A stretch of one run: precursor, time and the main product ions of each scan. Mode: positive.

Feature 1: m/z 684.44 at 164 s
major (> 50 %): [429.24]
moderate (10–50 %): [355.19 358.88]
minor (≤ 10 %): [268.99 325.09 341.13]

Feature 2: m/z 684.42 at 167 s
major (> 50 %): [429.23]
moderate (10–50 %): [355.28 358.47 359.10]
minor (≤ 10 %): [269.10 285.10 325.17 341.13 343.12 445.31]

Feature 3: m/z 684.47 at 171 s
major (> 50 %): [429.23]
moderate (10–50 %): [355.17 358.96]
minor (≤ 10 %): [269.08 285.17 325.07 341.15 343.01 358.33]

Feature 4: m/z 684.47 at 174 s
major (> 50 %): [429.25]
moderate (10–50 %): [355.27 358.86]
minor (≤ 10 %): [269.05 285.06 325.06 341.10 342.92]

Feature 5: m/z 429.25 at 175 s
major (> 50 %): [358.95]
moderate (10–50 %): [341.20 358.29]

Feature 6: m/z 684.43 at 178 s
major (> 50 %): [429.22]
moderate (10–50 %): [355.27 358.90]
minor (≤ 10 %): [269.11 285.12 299.00 325.08 341.16 343.02 445.26]

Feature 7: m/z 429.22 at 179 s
major (> 50 %): [359.09]
moderate (10–50 %): [341.13 358.39]
minor (≤ 10 %): [343.13]

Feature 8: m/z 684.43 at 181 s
major (> 50 %): [429.20]
moderate (10–50 %): [355.29 358.84]
minor (≤ 10 %): [269.10 285.08 325.17 341.16 343.06 445.17]

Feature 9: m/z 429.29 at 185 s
major (> 50 %): [359.08]
moderate (10–50 %): [341.13 358.35]
minor (≤ 10 %): [343.20]

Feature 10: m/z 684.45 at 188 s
major (> 50 %): [429.25]
moderate (10–50 %): [341.18 355.21 358.95]
minor (≤ 10 %): [269.11 285.09 325.17 343.05 358.35 445.27]

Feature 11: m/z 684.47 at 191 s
major (> 50 %): [429.29]
moderate (10–50 %): [355.23 358.87]
minor (≤ 10 %): [269.08 285.13 298.98 325.13 341.16 342.99 445.20]

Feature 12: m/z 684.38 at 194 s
major (> 50 %): [429.32]
moderate (10–50 %): [355.18 358.90]
minor (≤ 10 %): [269.06 285.12 298.98 325.20 341.20]

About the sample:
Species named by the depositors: Cudrania tricuspidata
Data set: Cudrania Other Instrument
Repository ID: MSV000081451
